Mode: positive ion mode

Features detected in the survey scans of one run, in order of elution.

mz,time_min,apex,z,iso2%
590.800,4.20,4.8e4,-,-
700.763,4.20,4.8e4,-,-
832.911,4.20,4.5e4,-,-
584.794,4.20,4.3e4,-,-
592.948,4.20,4.2e4,-,-
832.117,4.20,4.1e4,-,-
593.249,4.20,4.0e4,-,-
825.490,4.20,3.4e4,-,-
697.095,4.21,1.2e5,3,-
593.801,4.21,1.2e5,-,-
600.803,4.21,1.1e5,1,-
690.758,4.21,1.0e5,-,-
696.437,4.21,8.8e4,-,-
696.610,4.21,8.7e4,-,-
597.797,4.21,8.6e4,-,-
696.265,4.21,8.6e4,2,-
597.650,4.21,8.5e4,-,-
703.780,4.21,7.9e4,2,-
690.105,4.21,7.4e4,-,-
593.654,4.21,7.1e4,-,-
601.501,4.21,6.9e4,-,-
600.370,4.21,6.7e4,-,-
604.652,4.21,6.5e4,-,-
593.099,4.21,6.4e4,-,-
601.650,4.21,6.3e4,-,-
705.430,4.21,6.3e4,-,-
588.360,4.21,6.2e4,-,-
693.765,4.21,5.8e4,2,-
601.083,4.21,5.7e4,-,-
701.759,4.21,5.6e4,-,-
606.808,4.21,5.6e4,-,-
587.366,4.21,5.6e4,-,-
702.411,4.21,5.4e4,-,-
702.768,4.21,5.2e4,-,-
598.498,4.21,5.1e4,-,-
833.108,4.21,4.7e4,-,-
596.952,4.21,4.7e4,-,-
714.919,4.21,4.0e4,-,-
841.917,4.21,3.7e4,-,-
612.667,4.21,1.1e5,-,-
600.942,4.21,1.0e5,-,-
711.770,4.21,9.7e4,2,-
600.231,4.21,9.6e4,-,-
607.229,4.21,9.0e4,-,-
704.431,4.21,8.9e4,3,-
594.649,4.21,8.5e4,-,-
613.519,4.21,7.9e4,-,-
612.961,4.21,7.8e4,-,-
703.617,4.21,7.6e4,2,-
705.266,4.21,7.6e4,2,-
606.957,4.21,7.4e4,-,-
711.943,4.21,7.1e4,-,-
607.804,4.21,7.0e4,-,-
712.770,4.21,6.9e4,-,-
605.809,4.21,6.7e4,-,-
600.652,4.21,6.6e4,-,-
607.371,4.21,6.6e4,-,-
696.927,4.21,6.3e4,3,-
605.958,4.21,6.0e4,-,-
607.943,4.21,5.9e4,-,-
712.107,4.21,5.6e4,2,-
606.229,4.21,5.0e4,-,-
607.502,4.21,5.0e4,-,-
609.810,4.21,4.8e4,-,-
606.106,4.21,4.3e4,-,-
602.348,4.21,4.3e4,-,-
612.258,4.21,4.1e4,-,-
608.501,4.21,3.6e4,-,-
616.373,4.21,3.4e4,-,-
840.922,4.21,3.3e4,-,-
612.809,4.22,1.2e5,1,-
606.381,4.22,9.4e4,-,-
618.963,4.22,9.2e4,1,-
619.099,4.22,9.1e4,-,-
599.950,4.22,8.4e4,-,-
606.524,4.22,7.9e4,-,-
719.276,4.22,7.7e4,-,-
607.088,4.22,7.6e4,-,-
613.660,4.22,7.0e4,-,-
612.526,4.22,6.8e4,-,-
611.966,4.22,6.3e4,-,-
612.111,4.22,6.2e4,-,-
607.653,4.22,6.1e4,-,-
619.951,4.22,6.1e4,-,-
625.957,4.22,5.7e4,-,-
605.669,4.22,5.5e4,-,-
718.281,4.22,5.5e4,3,-
711.281,4.22,5.1e4,-,-
703.941,4.22,4.9e4,3,-
610.956,4.22,4.9e4,-,-
609.501,4.22,4.9e4,-,-
619.240,4.22,4.8e4,-,-
616.666,4.22,4.8e4,-,-
718.455,4.22,4.4e4,-,-
620.510,4.22,4.1e4,-,-
613.232,4.22,4.0e4,-,-
617.508,4.22,3.9e4,-,-
613.944,4.22,3.9e4,-,-
614.087,4.22,3.8e4,-,-
610.803,4.22,3.8e4,-,-
614.228,4.22,3.6e4,-,-
722.786,4.22,3.3e4,-,-
619.665,4.23,8.4e4,-,-
618.815,4.23,7.9e4,-,-
619.809,4.23,7.4e4,-,-
625.386,4.23,6.1e4,-,-
726.448,4.23,6.0e4,3,-
625.529,4.23,5.7e4,-,-
615.963,4.23,5.6e4,1,-
619.523,4.23,5.6e4,-,-
625.816,4.23,5.6e4,-,-
711.120,4.23,5.5e4,-,-
619.382,4.23,5.2e4,-,-
733.953,4.23,5.1e4,-,-
625.670,4.23,5.0e4,-,-
625.117,4.23,4.9e4,-,-
609.955,4.23,4.7e4,-,-
622.815,4.23,4.6e4,-,-
626.659,4.23,4.3e4,-,-
727.278,4.23,4.3e4,3,-
624.539,4.23,4.2e4,-,-
610.235,4.23,4.2e4,-,-
725.631,4.23,4.0e4,-,-
616.816,4.23,3.5e4,-,-
733.293,4.23,3.5e4,2,-
719.771,4.23,3.3e4,-,-
718.943,4.23,3.3e4,2,-
635.517,4.23,3.2e4,-,-
631.535,4.23,7.8e4,1,-
631.680,4.23,7.2e4,-,-
625.244,4.23,6.5e4,1,-
631.823,4.23,6.2e4,-,-
637.972,4.23,6.2e4,-,-
630.975,4.23,6.1e4,-,-
632.246,4.23,5.0e4,-,-
624.827,4.23,5.0e4,-,-
632.386,4.23,4.8e4,-,-
630.826,4.23,4.8e4,-,-
733.136,4.23,4.8e4,-,-
725.789,4.23,4.7e4,2,-
741.293,4.23,4.7e4,-,-
637.675,4.23,4.6e4,-,-
631.969,4.23,4.6e4,-,-
638.826,4.23,4.5e4,-,-
638.533,4.23,4.5e4,-,-
631.391,4.23,4.4e4,-,-
631.123,4.23,4.3e4,-,-
624.970,4.23,4.1e4,-,-
632.102,4.23,4.0e4,-,-
620.379,4.23,3.9e4,-,-
629.384,4.23,3.8e4,-,-
626.810,4.23,3.6e4,-,-
634.823,4.23,3.2e4,-,-
741.456,4.23,3.2e4,-,-
635.670,4.23,3.2e4,-,-
638.247,4.23,2.7e4,-,-
742.118,4.23,2.4e4,-,-
637.831,4.24,6.3e4,-,-
638.678,4.24,4.6e4,-,-
644.403,4.24,4.3e4,-,-
638.112,4.24,4.3e4,-,-
637.128,4.24,4.0e4,-,-
632.954,4.24,3.5e4,-,-
637.398,4.24,3.3e4,-,-
632.814,4.24,3.3e4,-,-
637.276,4.24,3.2e4,-,-
633.100,4.24,3.1e4,-,-
755.794,4.24,2.9e4,-,-
566.482,4.24,2.6e4,-,-
567.095,4.24,2.6e4,-,-
645.246,4.24,2.5e4,-,-
561.595,4.24,2.4e4,-,-
645.107,4.24,2.4e4,-,-
644.113,4.24,4.8e4,-,-
644.257,4.24,4.5e4,-,-
644.830,4.24,4.5e4,-,-
650.548,4.24,3.8e4,-,-
643.977,4.24,3.3e4,-,-
656.836,4.24,3.2e4,-,-
740.461,4.24,3.2e4,3,-
569.232,4.24,3.2e4,-,-
650.692,4.24,3.1e4,-,-
748.629,4.24,3.0e4,-,-
572.234,4.24,2.9e4,-,-
639.389,4.24,2.7e4,-,-
636.976,4.24,2.5e4,-,-
748.459,4.24,2.5e4,3,-
749.298,4.24,2.3e4,-,-
651.529,4.24,2.3e4,-,-
571.355,4.24,2.2e4,-,-
571.484,4.24,2.0e4,-,-
657.686,4.24,1.9e4,-,-
564.473,4.24,1.9e4,-,-
755.145,4.24,1.8e4,-,-
650.401,4.25,4.2e4,1,-
656.696,4.25,3.2e4,-,-
643.551,4.25,3.2e4,-,-
656.992,4.25,3.0e4,-,-
649.984,4.25,2.9e4,-,-
649.844,4.25,2.8e4,-,-
